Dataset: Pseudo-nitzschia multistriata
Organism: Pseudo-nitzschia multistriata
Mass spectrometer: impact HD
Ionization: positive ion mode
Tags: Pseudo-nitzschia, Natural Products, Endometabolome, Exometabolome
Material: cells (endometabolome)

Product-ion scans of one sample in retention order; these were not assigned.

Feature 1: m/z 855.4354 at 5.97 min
strong (>30%) at m/z 630.420 629.421.
medium (10-30%) at m/z 853.411 632.436 631.424 399.245.
weak (<10%) at m/z 855.428 400.246 345.192 184.050.

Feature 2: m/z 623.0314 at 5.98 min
strong (>30%) at m/z 623.034 558.012 540.003 477.984 393.964.
medium (10-30%) at m/z 475.979 455.978 415.965 413.976 351.951.

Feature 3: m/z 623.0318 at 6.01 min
strong (>30%) at m/z 623.032 558.011 540.007 477.983.
medium (10-30%) at m/z 541.013 475.987 455.982 415.966 393.961 331.940.

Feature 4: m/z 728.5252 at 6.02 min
strong (>30%) at m/z 184.050.
medium (10-30%) at m/z 686.440 685.439.
weak (<10%) at m/z 185.052.

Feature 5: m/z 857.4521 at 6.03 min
strong (>30%) at m/z 632.434 631.434 629.419.
medium (10-30%) at m/z 857.464 630.423 399.244.
weak (<10%) at m/z 855.450 625.268 573.238 345.193.

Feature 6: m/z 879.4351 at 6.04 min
strong (>30%) at m/z 879.437 877.418.
medium (10-30%) at m/z 577.203.
weak (<10%) at m/z 631.244 630.236 629.238 576.192 575.191 268.950 217.085.

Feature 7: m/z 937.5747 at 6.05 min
strong (>30%) at m/z 660.280 659.272 628.247 627.249 599.249 492.209.
medium (10-30%) at m/z 600.251 523.230 493.213 432.180.

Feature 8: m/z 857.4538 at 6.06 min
strong (>30%) at m/z 632.437 631.433.
medium (10-30%) at m/z 857.452 633.442 630.422 629.418 399.241.
weak (<10%) at m/z 400.245 381.226 347.205.

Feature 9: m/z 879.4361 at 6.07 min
strong (>30%) at m/z 879.433 877.416.
medium (10-30%) at m/z 629.237 577.206.
weak (<10%) at m/z 630.235 579.201 578.214 576.192 575.187 217.088.

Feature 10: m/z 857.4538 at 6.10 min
strong (>30%) at m/z 632.438 631.433.
medium (10-30%) at m/z 857.444 629.419 399.240.
weak (<10%) at m/z 633.446 630.418 347.214 329.199 184.050.

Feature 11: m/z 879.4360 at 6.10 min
strong (>30%) at m/z 879.436.
medium (10-30%) at m/z 877.417 629.241 577.197.
weak (<10%) at m/z 658.451 657.453 630.247 578.205 329.019 197.059.

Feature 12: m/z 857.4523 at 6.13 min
strong (>30%) at m/z 632.438 631.433.
medium (10-30%) at m/z 629.424 399.242.
weak (<10%) at m/z 857.450 633.451 347.212 329.197 248.986 184.048.

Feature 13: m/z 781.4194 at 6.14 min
strong (>30%) at m/z 556.403 555.398 184.050.
medium (10-30%) at m/z 781.424 557.406.
weak (<10%) at m/z 779.536 345.192 325.223 185.054 122.067.

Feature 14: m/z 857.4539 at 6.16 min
strong (>30%) at m/z 632.437 631.436.
medium (10-30%) at m/z 857.454 629.420 399.239 347.211.
weak (<10%) at m/z 633.446 400.242 307.215 184.049.

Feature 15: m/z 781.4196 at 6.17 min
strong (>30%) at m/z 555.400 184.050.
medium (10-30%) at m/z 781.422 556.404 325.225.
weak (<10%) at m/z 551.329 551.247 345.192 124.057 122.063.

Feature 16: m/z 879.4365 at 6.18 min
strong (>30%) at m/z 879.437.
medium (10-30%) at m/z 877.417 657.454 577.207.
weak (<10%) at m/z 877.488 658.467 629.234 578.207 527.293.

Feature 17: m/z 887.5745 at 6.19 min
strong (>30%) at m/z 887.573 610.272 609.272 608.262 593.273 591.260.
medium (10-30%) at m/z 594.283 592.267 549.242.
weak (<10%) at m/z 611.273.

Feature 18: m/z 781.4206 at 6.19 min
strong (>30%) at m/z 555.402 184.051.
medium (10-30%) at m/z 781.425 556.405 325.228.
weak (<10%) at m/z 557.401 551.254 495.264 345.189 122.064.

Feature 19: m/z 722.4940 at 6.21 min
strong (>30%) at m/z 664.459 663.456 608.396 607.391 552.329 551.327 549.485 496.266 495.261.
medium (10-30%) at m/z 685.436.

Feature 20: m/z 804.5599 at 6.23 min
strong (>30%) at m/z 184.050.
medium (10-30%) at m/z 581.419.
weak (<10%) at m/z 804.557 582.424 575.184 555.219 185.052 124.969.

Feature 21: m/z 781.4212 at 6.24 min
strong (>30%) at m/z 556.408 555.401 184.050.
medium (10-30%) at m/z 781.429 325.219 122.066.
weak (<10%) at m/z 571.215 557.406 551.247 345.195.

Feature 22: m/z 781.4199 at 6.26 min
strong (>30%) at m/z 556.404 555.404 184.049.
medium (10-30%) at m/z 781.412.
weak (<10%) at m/z 779.609 557.411 495.261 345.191 325.223 122.065.

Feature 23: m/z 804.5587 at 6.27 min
strong (>30%) at m/z 184.050.
medium (10-30%) at m/z 582.422 581.417.
weak (<10%) at m/z 804.554 575.186 555.216 185.051.

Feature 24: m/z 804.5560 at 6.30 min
strong (>30%) at m/z 184.050.
medium (10-30%) at m/z 581.416 185.053.
weak (<10%) at m/z 804.562 582.422 577.262 576.185 575.192 555.221.

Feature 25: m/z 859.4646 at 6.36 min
strong (>30%) at m/z 633.450 631.430.
medium (10-30%) at m/z 856.442 634.453 632.435 399.244 184.052.
weak (<10%) at m/z 635.448 347.214 230.974.

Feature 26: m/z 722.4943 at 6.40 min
strong (>30%) at m/z 685.445 663.455 608.394 607.391 552.328 551.326 496.264 495.260.
medium (10-30%) at m/z 664.457 549.484.

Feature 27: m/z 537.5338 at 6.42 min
strong (>30%) at m/z 282.265.
medium (10-30%) at m/z 299.293 283.267 281.280.
weak (<10%) at m/z 363.163 307.096 300.296.

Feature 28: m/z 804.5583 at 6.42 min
strong (>30%) at m/z 184.050.
medium (10-30%) at m/z 581.418.
weak (<10%) at m/z 804.552 582.418 577.205 575.194 555.216 185.052.

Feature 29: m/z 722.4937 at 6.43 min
strong (>30%) at m/z 663.455 608.393 607.390 552.328 551.326 549.489 496.265 495.263.
medium (10-30%) at m/z 664.457 439.201.

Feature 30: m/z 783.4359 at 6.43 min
strong (>30%) at m/z 558.418 557.416 555.399.
medium (10-30%) at m/z 783.429 607.398 556.400 347.215 184.051 124.056 122.066.
